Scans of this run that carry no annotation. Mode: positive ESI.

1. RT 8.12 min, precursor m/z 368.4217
368.4221 100
324.3171 11
311.1678 18
295.1436 9
265.0807 9
257.1402 8
208.2024 11
203.1391 8
201.7927 10
185.0744 16
172.0647 7
138.8947 11
134.0640 13
124.9878 8
105.0553 10
103.0456 11
91.0412 12

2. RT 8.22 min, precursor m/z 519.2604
519.2601 100
517.4327 9
517.3196 9
516.3842 9
502.4978 9
500.9261 9
482.3746 7
462.2180 6
439.2150 9
427.0438 7
404.9127 6
403.1545 7
386.9870 9
366.9381 6
363.1656 10
351.1860 13
327.1621 7
301.0538 9
299.2285 12
280.2247 9
252.1312 11
224.8767 11
215.0066 8
210.0797 8
200.8477 7
198.8551 8
198.0178 9
186.1876 8
181.0559 12
175.0293 10
164.9154 20
161.1072 11
137.0452 13
109.0375 10
92.0496 7
85.0169 13

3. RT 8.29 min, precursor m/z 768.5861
765.5938 9
765.4689 9
671.0936 10
608.5666 13
583.4235 11
561.0416 11
552.6043 10
499.6631 10
494.9375 14
477.7141 10
470.8524 10
448.6676 18
446.6786 24
444.6726 10
421.8506 10
402.3007 21
394.8062 14
374.7203 10
372.7418 13
372.1465 12
369.7825 10
340.7994 11
339.7873 10
316.7829 21
312.7933 11
312.7652 11
258.8083 15
256.8213 13
253.1264 9
245.0663 9
211.0864 11
184.0645 100
177.1078 11
165.1902 13
145.0795 12
115.0237 11

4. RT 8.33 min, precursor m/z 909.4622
909.4599 100
851.4417 20
849.4477 42
794.5824 15
790.5930 14
789.4077 18
664.3696 15
543.3149 15
511.8991 14
442.2237 14
433.2223 15
431.1409 16
415.1204 14
406.2737 15
365.2112 15
365.1048 19
363.1551 19
355.8205 18
348.2082 16
342.2689 15
339.2378 16
322.8115 14
303.1372 22
297.1241 21
285.1344 14
264.1718 15
250.1401 17
246.1505 15
227.1000 16
190.0457 15
186.1279 18
185.1230 15
179.0711 16
109.0976 17
95.0358 14
91.0470 22

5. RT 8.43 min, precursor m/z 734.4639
684.4297 18
641.2759 16
550.3154 16
489.1698 15
466.3340 15
413.8253 20
365.8535 15
365.7780 17
364.8161 24
362.8279 34
361.8655 22
360.8302 36
359.8654 48
357.8702 23
356.9040 22
355.8733 20
309.8264 17
307.8625 18
307.8229 17
304.8561 15
302.8657 16
284.1383 17
270.8793 15
267.1567 15
258.8210 19
256.8220 22
233.0310 17
227.1479 15
210.8265 16
198.8506 25
184.0654 100
149.1230 15
145.0891 14
141.0792 16
140.9452 16
138.8970 15

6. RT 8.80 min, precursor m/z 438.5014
438.5020 100
436.1122 5
417.8708 4
413.1380 3
402.2287 5
376.3806 3
369.2261 4
368.0429 6
338.1840 3
332.9910 3
320.1346 5
314.1552 5
312.7756 5
296.2816 5
287.1384 5
275.1660 6
259.1329 6
242.9298 6
242.2734 4
236.0052 2
218.9920 3
214.2405 6
204.9962 3
204.0835 6
187.2251 3
187.0755 4
184.8822 4
182.1434 6
177.1052 6
168.0257 6
165.0701 7
136.8334 3
104.0023 4

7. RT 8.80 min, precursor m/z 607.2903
607.2912 100
589.4647 7
578.2443 11
575.2606 10
564.6019 6
550.6090 6
549.9608 6
548.2706 6
547.2684 39
521.2830 9
520.2487 6
519.2562 7
507.3319 7
500.3563 6
493.2494 6
492.2256 7
477.2491 6
469.2876 6
461.2479 9
460.2292 9
407.4444 6
378.2301 6
357.0588 7
344.2908 8
295.0989 6
260.0553 7
211.1239 6
210.0392 8
184.8822 8
180.9327 9
166.0652 6
164.9092 6
150.9884 8
138.8969 11
113.1232 8
100.0603 7

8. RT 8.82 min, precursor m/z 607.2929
607.2903 100
577.0983 5
563.3325 5
548.6150 5
547.4004 5
547.2742 20
492.2566 6
491.2431 6
489.3108 5
487.2419 8
476.2600 8
461.2256 9
447.2065 6
446.2042 6
415.8946 6
395.3022 6
326.2137 6
318.2277 7
310.0676 7
297.0524 6
295.2051 8
294.0313 6
277.1749 7
272.1900 8
267.1107 6
250.7946 6
244.8393 5
230.1692 7
223.8762 7
219.1335 6
207.0251 7
196.8558 6
189.0878 7
151.0863 7
111.0312 9
95.0843 7

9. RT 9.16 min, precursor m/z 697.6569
695.5200 9
684.2162 11
616.2244 11
615.2132 12
596.5078 10
594.2524 11
582.8663 10
571.2577 15
558.5249 9
500.9122 9
496.2073 12
434.7018 10
425.3115 10
407.8376 12
366.1385 11
362.3456 15
361.3239 36
360.3216 100
357.7578 11
343.9109 12
341.7907 11
339.3401 13
338.3448 9
311.2971 15
299.9060 10
284.8120 11
260.8092 9
251.0620 11
242.8492 14
240.2262 9
226.0406 13
226.0197 10
221.0206 9
175.0265 11
118.0800 10
104.9900 13

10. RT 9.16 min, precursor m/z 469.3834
469.3843 100
467.5385 18
467.2657 9
466.5362 13
433.3641 5
420.3206 9
415.2740 6
411.8499 12
389.2149 11
370.3767 7
370.1281 9
357.1414 13
353.2973 6
313.2468 5
298.1768 7
242.8337 8
242.2764 6
241.2656 9
233.0733 12
196.8611 9
189.1231 11
167.0581 7
147.1027 7
142.9276 7
130.1451 10
124.0669 11
107.9543 11
97.9652 12

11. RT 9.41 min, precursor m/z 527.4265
527.4291 100
525.3760 9
524.4925 11
523.5414 7
490.9301 7
409.0954 7
379.2052 10
364.4518 12
345.1509 11
337.2088 9
337.0883 16
323.1366 8
318.7775 9
308.0789 8
302.8050 16
295.0956 11
258.8195 7
249.1507 11
245.1348 11
245.0321 12
243.8883 8
242.8379 15
238.2093 9
221.1893 9
215.1192 11
189.0740 8
172.8583 8
163.0865 9
160.0228 11
152.0285 8
151.0007 13
140.1062 7
138.8642 9
133.0768 11
125.1188 12
116.0752 11

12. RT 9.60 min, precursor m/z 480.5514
480.5487 100
475.3237 8
469.7709 9
421.2634 7
394.2163 9
385.3506 8
381.1631 10
375.1057 8
337.0991 11
303.1341 10
287.1558 11
286.8695 9
282.8266 9
281.2908 10
280.1151 9
270.3174 9
269.1356 9
268.1288 9
256.8216 7
256.2962 8
255.9367 10
253.0312 9
247.1187 7
242.8961 7
226.1725 8
213.0031 18
199.1385 10
192.0215 9
190.8937 7
184.8823 17
179.0766 11
179.0261 7
139.0354 9
123.1057 8
123.0329 10
105.0554 10

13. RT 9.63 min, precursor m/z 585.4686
585.4720 100
583.1601 9
582.2244 10
567.9661 12
498.2827 12
468.8105 11
442.3077 9
441.2982 10
427.1673 11
417.1606 12
416.1867 11
409.2567 10
393.3168 11
371.1505 10
343.3329 9
340.8401 12
328.1051 14
306.1388 10
295.1950 10
294.0280 11
269.1746 9
244.8612 9
237.8906 11
233.0161 12
219.1041 14
207.0939 14
199.0403 14
198.8552 11
185.8840 12
185.1286 11
175.1452 9
172.0674 11
158.9520 10
154.1613 11
147.0030 14
95.0708 13

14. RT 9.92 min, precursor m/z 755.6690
635.2689 16
604.5552 17
550.6041 19
546.6136 21
544.6170 15
494.6565 21
492.6873 18
490.6537 44
489.6896 17
488.6517 53
487.6962 17
486.6577 17
485.6957 17
478.3265 16
451.0245 17
436.6865 27
434.6873 64
432.6913 100
430.6991 51
427.7625 15
422.8675 15
378.8011 17
376.9630 16
374.7296 30
372.7389 50
365.1212 17
342.7873 15
306.9247 16
288.9602 17
267.1850 15
256.8130 28
254.8173 39
201.1208 16
185.1282 16
125.0854 17
96.9133 17

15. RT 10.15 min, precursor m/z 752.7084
559.7418 17
488.6543 63
487.6900 30
486.6541 24
485.6959 38
483.7092 34
480.7344 18
434.3326 17
432.6919 84
431.7261 22
430.6925 100
429.7330 23
428.6933 29
427.7374 29
427.2401 17
409.1913 18
389.2459 16
376.7274 17
374.7282 25
372.7982 16
372.7385 44
371.9542 15
370.7472 15
342.1507 19
314.7839 18
271.1130 16
257.2161 19
256.8136 32
254.8192 22
244.0680 15
226.0762 14
220.9525 16
200.8542 15
139.0139 16
117.0817 15
92.0113 15

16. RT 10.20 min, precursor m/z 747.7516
709.4089 16
623.2722 18
485.6932 26
483.6952 34
482.7504 17
481.7030 29
478.7353 23
476.7978 18
476.7415 18
432.6987 25
430.6939 51
429.7361 34
428.7001 40
427.7336 39
425.7404 30
423.7415 23
411.2012 16
394.2121 16
386.6860 15
376.8015 16
376.7302 38
374.7301 69
372.7352 100
370.7405 52
369.7778 24
367.7721 30
365.7777 15
316.7668 25
298.9810 18
276.1234 19
256.8175 32
245.1256 15
212.1421 20
208.1450 16
190.0074 20
133.0783 16

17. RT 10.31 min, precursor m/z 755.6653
668.5261 13
580.9196 15
546.6156 19
544.6202 17
540.6953 22
539.6603 13
494.6942 13
490.6523 100
489.6883 22
488.6561 97
487.6900 15
486.6537 28
485.7901 15
485.6945 20
438.6649 13
434.6936 61
432.6914 35
430.6940 61
390.9779 15
386.7111 14
380.9374 13
380.7822 21
376.7310 18
375.3053 13
374.7288 14
370.9317 13
370.7371 17
270.9547 15
260.9987 13
256.8151 62
254.8260 16
233.0431 20
213.1043 17
196.8612 13
115.0663 13
90.9029 14

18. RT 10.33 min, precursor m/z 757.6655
741.0383 14
619.4262 13
597.2943 13
550.6143 15
548.6118 34
546.6085 39
545.6613 15
544.6146 14
490.7445 13
489.1121 13
488.6522 100
487.6943 16
486.6589 21
436.6822 35
434.6884 28
432.6933 47
430.6902 36
428.6958 17
383.7435 13
381.7532 19
380.7857 15
378.7945 12
376.7256 12
374.7331 32
372.7310 19
355.8783 12
316.7733 16
266.1136 13
256.8146 34
254.8232 20
226.0255 13
216.0540 16
196.8560 29
190.8932 14
151.0909 13
65.8817 13

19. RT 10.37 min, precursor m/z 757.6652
738.5851 16
628.4427 17
558.5155 29
548.6356 23
548.6045 18
546.6027 40
544.6255 27
542.1100 18
496.1050 19
490.6513 100
488.6521 52
487.7211 16
438.6810 15
434.6902 75
432.6901 69
431.7369 16
430.6907 47
428.7006 32
386.7126 17
374.7271 34
372.7309 21
322.8074 22
309.1330 17
277.2615 26
269.1348 16
259.2350 24
258.8132 42
256.8141 35
254.8173 25
224.0929 15
196.8600 41
173.0674 16
168.0744 17
151.0664 18
147.0037 16
122.0840 20

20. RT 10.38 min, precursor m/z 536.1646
534.4966 15
419.0709 13
416.0365 17
415.0340 17
371.1542 12
359.0230 19
346.9725 22
344.9675 17
328.9553 12
303.9409 12
301.0576 30
300.1053 20
300.0559 36
299.1701 12
299.0574 100
283.8303 12
283.2796 12
283.0510 19
282.2783 28
281.0486 24
265.0516 16
239.0927 18
225.0562 15
225.0458 11
223.0946 14
223.0534 17
201.1070 14
192.1647 14
184.9095 13
169.0504 13
167.0468 28
151.0298 12
149.0366 30
147.0538 20
131.0655 11
80.9326 13

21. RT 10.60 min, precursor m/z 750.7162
635.2443 14
538.7076 19
511.5707 12
488.6562 31
487.6940 20
486.6553 37
485.6964 30
483.7020 29
480.7504 43
438.9065 12
434.6854 25
432.6895 88
431.7274 16
430.6950 100
429.7330 29
428.6934 52
427.7360 23
425.7408 25
376.7249 17
374.7306 35
373.0444 13
372.7333 27
371.7680 18
370.7422 33
369.7767 22
345.9490 12
314.7708 16
312.7900 13
284.6948 13
258.8166 16
256.8177 27
255.1196 12
254.8264 22
185.0716 13
181.0371 14
123.9341 13

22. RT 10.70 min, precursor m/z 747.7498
569.3747 16
531.7359 14
485.7014 25
483.6896 11
482.7320 17
462.8800 11
432.6925 18
430.6942 71
428.6951 100
427.7373 50
426.7762 22
425.7402 27
423.7354 19
422.7834 16
378.8101 10
376.7300 15
374.7309 52
372.7345 78
371.7740 13
370.7357 18
369.7748 19
367.7810 34
318.7716 14
316.7586 10
315.9723 13
314.7801 20
312.7842 11
291.0117 19
256.8109 13
254.8211 16
219.0596 10
211.0487 11
196.8599 12
186.8118 16
182.0977 10
111.1149 13

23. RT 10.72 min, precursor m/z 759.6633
604.5671 34
550.6074 62
548.6079 82
546.6141 85
545.6508 25
544.3751 22
488.6537 79
486.6589 38
443.6995 26
436.6894 29
434.6851 32
432.6868 87
430.6941 64
428.6982 41
390.9614 24
388.7124 30
376.7115 21
374.7617 21
374.7315 61
372.7293 57
364.1852 21
362.8246 34
347.1991 23
312.7728 43
256.8123 100
254.8184 61
206.0588 24
205.1238 27
198.8545 33
196.8563 27
183.0537 21
174.0072 22
167.0321 22
138.8990 28
91.0658 24
45.9212 29

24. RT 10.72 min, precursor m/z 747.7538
534.6971 13
510.5565 15
485.6880 24
483.6943 32
482.7437 14
481.7031 24
478.7447 19
455.2172 13
434.7051 14
432.6944 20
430.6925 100
429.7326 15
428.6944 45
427.7357 32
426.7831 23
425.7377 27
424.7809 20
423.7336 17
422.7809 13
376.7283 21
375.7591 13
374.7322 67
373.7610 17
372.7340 72
371.7815 13
370.7390 22
369.7788 19
337.1313 17
329.2356 17
323.8294 13
260.8055 22
256.8140 16
206.1244 14
196.8660 17
180.0776 13
177.1021 13

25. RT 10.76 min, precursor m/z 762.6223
606.5754 21
602.5903 14
591.8141 15
587.5430 16
552.6085 37
550.6063 77
548.6085 100
546.6150 36
544.6145 18
543.6404 17
492.6517 34
490.6561 69
488.6563 41
486.6552 16
443.7141 22
434.6912 20
432.6944 38
430.6905 51
428.7798 15
428.7143 31
428.6883 22
392.8069 14
376.7351 28
374.7240 17
372.7335 37
370.7318 17
261.0861 16
256.8198 36
254.8197 22
236.1311 14
198.8519 24
196.8610 26
195.8866 15
164.9071 15
150.0571 18
82.9328 27

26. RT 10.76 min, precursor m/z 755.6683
697.0536 15
637.4672 15
608.4343 16
546.6125 18
544.6142 28
543.6503 20
542.7004 21
541.6553 19
492.6553 47
490.6507 60
488.6517 100
487.6921 23
486.6569 49
485.7022 37
485.2000 17
483.7008 15
469.3663 15
441.7357 13
439.5116 13
438.6785 25
436.6885 26
434.6863 70
432.6907 90
430.6980 74
428.9404 14
428.6985 26
376.7299 30
374.7333 27
372.7324 24
258.8120 19
256.8135 55
254.8172 24
211.0782 13
190.0296 14
124.0805 14
82.9255 13

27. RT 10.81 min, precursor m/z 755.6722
687.3356 13
546.6150 29
544.6118 24
543.6650 18
540.6932 15
514.3763 14
492.6521 40
490.6527 100
488.6577 79
486.6601 46
485.6918 26
436.6819 23
434.6900 70
433.7539 14
432.6949 55
430.6971 35
428.6906 25
427.8085 13
405.0129 14
376.7333 31
374.7328 32
372.7388 26
370.7413 31
343.1672 13
340.1761 14
321.1353 15
318.7742 16
278.8256 13
258.8088 19
256.8160 34
254.8207 34
233.0161 13
198.8589 15
165.0831 14
109.8737 17
99.0368 14

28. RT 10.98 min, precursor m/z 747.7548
544.9807 13
536.7006 15
486.7512 12
483.6967 24
482.7293 12
481.7730 15
481.7206 13
481.6901 19
480.7405 15
478.7444 12
476.7187 12
459.3682 14
447.0114 12
432.6948 35
430.6961 66
429.7331 17
428.7323 18
428.6978 31
428.4299 13
427.7358 21
425.7391 34
422.7705 18
376.7310 14
374.7341 52
372.7371 100
371.7793 28
369.7823 18
314.7733 25
313.0084 12
311.8242 12
304.1423 12
198.8597 11
147.0597 13
138.8972 16
89.0473 15
87.0289 12

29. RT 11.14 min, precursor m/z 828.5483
770.5407 6
687.4522 6
686.4502 10
685.4472 8
670.3085 5
612.0250 6
527.9875 5
491.6766 6
486.6689 5
464.0035 7
434.6900 5
373.0113 7
372.7288 6
313.0125 8
258.8524 6
258.8173 5
198.8698 6
196.8676 5
169.1337 7
168.0779 12
167.1246 7
167.0946 13
167.0702 5
166.0899 100
165.1067 27
164.0930 7
164.0753 8
163.0894 12
149.0848 6
126.0796 6
125.0831 7
124.0757 6
123.0774 7
107.0479 7
102.9995 5
95.0458 6

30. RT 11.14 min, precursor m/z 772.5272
614.5062 12
612.5463 13
610.5720 12
608.5625 32
562.5939 14
548.6121 52
513.3683 12
488.6595 19
434.6922 22
430.6925 21
428.7005 22
427.7480 13
423.8798 13
374.7294 15
372.7373 34
370.7394 15
365.1138 15
332.3036 12
330.7436 13
316.7698 15
314.7761 22
303.1003 12
272.7881 14
256.8159 62
254.8216 26
233.1746 12
228.0125 12
200.8624 13
198.8534 16
147.0479 12
134.9891 12
126.8286 14
112.0731 12
111.0777 20
110.0595 100
109.0618 39

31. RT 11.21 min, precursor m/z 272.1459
272.1477 10
232.1552 9
231.1319 10
230.1345 100
229.1662 9
229.1205 10
228.1171 14
219.1219 8
216.1189 12
212.1076 15
211.0996 16
190.0899 9
189.0989 9
188.1079 10
184.0753 13
176.1043 9
172.0757 19
161.0822 7
160.0745 11
158.0751 12
157.0530 8
150.0473 18
149.0692 13
148.0765 30
144.0686 11
138.9605 7
137.0733 15
132.0553 8
131.0451 15
125.0879 12
123.0793 14
107.0517 12
87.9382 8
85.9232 15
80.0379 8
77.9755 15

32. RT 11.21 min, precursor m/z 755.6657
546.6128 18
544.6151 12
543.6606 19
540.6891 18
492.7164 12
490.6522 84
488.6553 76
486.6606 36
485.6939 18
481.7031 16
451.8789 12
450.7471 12
436.6906 20
434.6841 39
432.6913 100
430.6964 43
428.6999 25
427.7440 28
380.8645 15
380.7985 13
378.7337 21
374.7335 17
372.7328 18
370.7380 15
359.8673 12
312.7798 13
304.8707 13
270.8277 13
264.8448 11
256.8174 28
254.9963 11
254.8694 13
254.8168 14
219.0266 11
141.0092 15
138.8972 13

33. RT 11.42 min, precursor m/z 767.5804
664.5189 17
610.5646 23
606.5690 41
604.5783 22
602.5786 18
588.4875 16
554.6105 16
552.6068 50
550.6102 100
548.6081 31
546.6108 26
544.6158 16
499.2826 17
490.6519 56
488.6524 27
448.6697 22
434.6897 36
432.6898 53
430.6958 42
428.7002 35
407.9155 16
390.7081 21
374.7275 18
372.7333 21
370.7415 37
360.8301 19
316.7804 18
312.8365 16
311.2913 18
281.2647 16
256.8143 96
254.8170 32
230.9274 18
222.8755 17
198.8523 31
190.0052 20

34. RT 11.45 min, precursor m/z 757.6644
753.5341 12
548.6059 39
546.6160 40
545.6502 17
544.6155 12
541.6522 16
528.4163 16
490.6523 100
488.7139 14
488.6571 61
487.7018 47
486.6544 16
485.6902 12
483.6776 12
481.2935 13
438.6870 19
434.6893 34
432.6882 49
431.7985 14
430.6936 40
428.6990 33
416.2360 13
376.7327 13
374.7312 14
372.7325 16
370.7411 18
370.1942 12
330.7431 11
316.7703 12
258.8091 18
256.8150 36
254.8199 19
196.8607 46
164.9174 13
101.0574 13
80.9352 13

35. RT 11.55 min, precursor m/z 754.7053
750.4902 11
609.3256 12
546.6113 12
544.6136 31
538.7023 11
490.6520 66
489.6930 14
488.6533 100
487.6992 20
486.6543 18
485.7073 25
483.6928 24
436.6911 15
434.6863 54
433.6912 13
432.6921 54
430.6923 48
428.6953 20
425.8735 11
425.1682 12
419.2740 11
418.7491 13
378.7195 17
374.7346 12
372.7383 36
370.7393 27
316.7778 11
312.7792 12
274.8759 11
256.8156 19
254.8149 36
218.9038 12
190.0100 13
169.0710 12
133.0828 13
122.9225 13

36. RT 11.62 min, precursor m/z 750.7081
538.7000 14
530.9576 14
500.0354 15
488.6539 15
487.6875 15
486.6513 16
485.6989 42
483.6966 25
480.7331 13
434.6923 24
432.6914 100
430.6952 45
429.7317 24
428.7479 16
428.6950 38
427.7388 24
425.7353 15
423.7448 18
378.1870 13
376.7229 24
374.7301 74
372.7398 43
370.7306 18
367.7754 13
347.0585 13
337.1022 14
258.8103 18
256.8114 22
254.8198 14
232.1937 14
214.0801 13
212.0546 18
198.8540 15
159.9557 15
122.9289 15
121.0558 14

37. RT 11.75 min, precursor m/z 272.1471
255.1115 12
244.0976 9
231.1289 12
231.1234 9
230.8675 5
230.1333 100
230.0828 6
228.1239 9
212.1112 13
205.0770 14
202.1326 12
190.1070 12
189.1031 13
184.0490 10
174.0557 11
173.0840 13
168.0730 9
159.0856 11
158.0916 11
150.0567 8
150.0518 12
149.0874 11
149.0619 9
148.0780 43
147.0626 15
146.0710 15
145.0468 11
144.0620 14
136.0748 12
133.9933 5
131.0479 9
126.0530 13
124.0720 17
105.0558 10

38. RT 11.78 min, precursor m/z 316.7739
315.2086 43
315.1729 37
302.1254 47
301.1759 50
287.7433 29
278.1377 43
274.1530 41
273.1530 28
271.0903 38
263.1305 34
261.2185 35
259.1502 26
257.1699 42
256.8098 24
256.1116 27
256.0617 34
255.1326 59
255.0955 30
239.0642 36
237.1041 40
235.1399 30
234.0925 27
220.1066 58
216.1050 29
215.1212 30
213.1257 62
212.1430 50
198.8560 39
186.9922 38
128.0676 49
125.0616 42
107.0390 44
105.9298 50
100.0986 34
98.9739 51
80.9341 100

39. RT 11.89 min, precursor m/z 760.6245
563.3923 12
550.6111 32
548.6151 54
546.6178 53
544.6231 40
494.6523 37
492.7116 17
490.6517 55
488.6564 100
486.6570 19
484.2303 12
452.7856 14
441.7082 12
434.6940 20
432.6932 24
430.7003 59
428.6982 19
382.9601 12
374.7284 19
372.7409 35
355.1705 16
314.7797 22
312.7791 13
265.1016 15
264.8427 12
256.8157 22
254.8184 35
233.0282 12
225.0542 11
221.0546 12
206.8890 11
198.8647 13
177.1381 14
127.0663 15
98.0545 13
94.0755 12

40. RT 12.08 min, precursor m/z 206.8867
191.1463 7
191.1078 10
189.1097 11
179.0898 9
177.1079 10
176.0618 10
168.0747 8
166.1191 9
165.1028 20
164.0934 13
163.0913 10
161.1097 11
161.0744 12
151.0569 10
150.8371 9
150.0571 100
149.9326 18
149.0818 13
149.0600 12
148.0742 43
148.0370 10
147.0594 10
138.0501 9
134.0686 8
131.0533 12
125.0633 9
124.0768 18
123.0659 12
122.0556 11
108.0722 9
108.0412 13
107.0496 12
97.0544 12
91.0414 13
89.9557 10
83.0440 11

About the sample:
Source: Porites
Instrument: maXis
Study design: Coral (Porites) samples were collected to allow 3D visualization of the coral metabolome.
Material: coral tissue
Data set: 3D Coral Metabolomics
